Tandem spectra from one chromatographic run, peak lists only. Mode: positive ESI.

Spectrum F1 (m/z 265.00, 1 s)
241.9880	100
223.9777	37
256.0036	20
196.9658	5
144.1075	4
54.9290	4

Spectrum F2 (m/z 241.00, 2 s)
241.0039	100
232.0042	26
213.9940	16
223.9769	9
138.0936	7
229.8096	7
121.0664	6
160.9298	6
90.0970	6
94.0886	6

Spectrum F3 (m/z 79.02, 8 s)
79.0221	100
63.9988	88
61.0117	24
62.0195	10
62.9910	3
57.8897	2
67.5275	2
65.1238	2

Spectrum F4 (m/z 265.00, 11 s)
241.9879	100
265.0038	72
223.9778	37
256.0036	27
150.0815	4

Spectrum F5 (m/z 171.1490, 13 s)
89.0718	100
171.1496	81
72.0453	65
83.0865	14
55.0553	3

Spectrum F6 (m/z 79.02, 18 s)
79.0221	100
63.9988	77
61.0117	25
62.0195	3
65.6720	2
62.7968	2
76.9327	2

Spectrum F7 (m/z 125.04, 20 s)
111.0213	100
125.0368	74
90.8718	8
66.9456	7

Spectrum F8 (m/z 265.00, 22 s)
241.9877	100
223.9769	38
256.0036	20
134.9323	3

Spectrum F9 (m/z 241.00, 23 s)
241.0040	100
213.9926	43
232.0038	19
177.9286	9
214.0119	8

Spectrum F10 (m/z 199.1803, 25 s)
74.0974	100
100.0765	26
199.1815	20
111.1174	18
69.0709	16
83.0864	3
89.0823	3

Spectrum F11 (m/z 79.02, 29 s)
79.0221	100
63.9988	78
61.0117	27
62.0195	5
60.3834	2
68.5051	2
52.0500	2
54.9006	2
51.9297	2
63.4355	2

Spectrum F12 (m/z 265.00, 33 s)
241.9877	100
223.9778	35
256.0043	25
237.9662	3

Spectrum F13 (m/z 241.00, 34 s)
213.9931	100
223.9771	20
100.8708	17
232.0029	16
124.9938	15
105.9577	15
207.1200	14

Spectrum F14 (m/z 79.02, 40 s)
79.0221	100
63.9988	76
61.0117	20
62.0196	3
66.5684	2
71.2779	2
56.3856	2

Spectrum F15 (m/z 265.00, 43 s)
241.9880	100
223.9774	38
256.0032	27
226.8578	3
68.8945	3

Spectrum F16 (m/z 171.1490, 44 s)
89.0718	100
171.1498	63
72.0454	51
83.0865	11

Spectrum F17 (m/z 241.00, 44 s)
213.9937	100
223.9772	99
232.0052	64
114.9996	49
104.0186	48
91.1119	45

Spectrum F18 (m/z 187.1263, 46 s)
88.0223	100
187.1263	26
83.0865	19
102.9444	4

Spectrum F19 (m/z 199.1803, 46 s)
74.0974	100
199.1806	26
69.0708	24
100.0762	21
111.1177	13
117.1025	4
57.9737	3
116.0237	3

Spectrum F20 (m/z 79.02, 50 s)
79.0221	100
63.9988	76
61.0117	23
62.0196	3
62.9910	3
52.6803	2
69.6011	2
54.5278	2
63.9440	2
61.1273	2

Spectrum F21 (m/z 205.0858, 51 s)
149.0237	100
57.0709	17
116.0534	15
70.1049	7
61.8140	6
69.7994	6
65.8035	5

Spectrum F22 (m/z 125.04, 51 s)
111.0213	100
125.0365	61
69.0454	5
51.9441	5

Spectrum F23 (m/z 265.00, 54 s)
241.9879	100
223.9772	41
256.0031	25
118.1145	3
196.9671	3

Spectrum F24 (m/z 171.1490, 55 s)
89.0717	100
171.1496	71
72.0454	50
83.0864	7
95.0578	2

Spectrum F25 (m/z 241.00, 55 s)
241.0037	100
213.9924	24
232.0037	11
223.9771	9

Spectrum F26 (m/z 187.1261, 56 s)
88.0224	100
187.1269	29
83.0864	15
53.9743	3

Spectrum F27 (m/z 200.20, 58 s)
74.0974	100
200.2018	48
100.0764	25
69.0707	13
84.0081	7

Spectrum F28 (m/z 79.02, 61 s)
79.0220	100
63.9987	80
61.0117	25
62.0194	5
57.6599	2
58.5311	2
51.3140	2

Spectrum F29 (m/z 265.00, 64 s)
241.9879	100
265.0037	80
223.9772	35
256.0036	23
196.9678	3
217.7723	2
136.1100	2
183.8537	2

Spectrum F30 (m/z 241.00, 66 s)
241.0040	100
213.9933	24
232.0041	10
184.7755	6
200.0818	6
52.0330	4

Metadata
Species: Caulobacter_sp
Mass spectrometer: Q Exactive
Preparation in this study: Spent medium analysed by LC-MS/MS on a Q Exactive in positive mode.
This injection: treatment: bacterial isolate incubation in plant exudates; strain: URHA0033; material: spent medium; method: Q Exactive, positive mode, LC-MS/MS
Study: Avena isolates exudates uptake
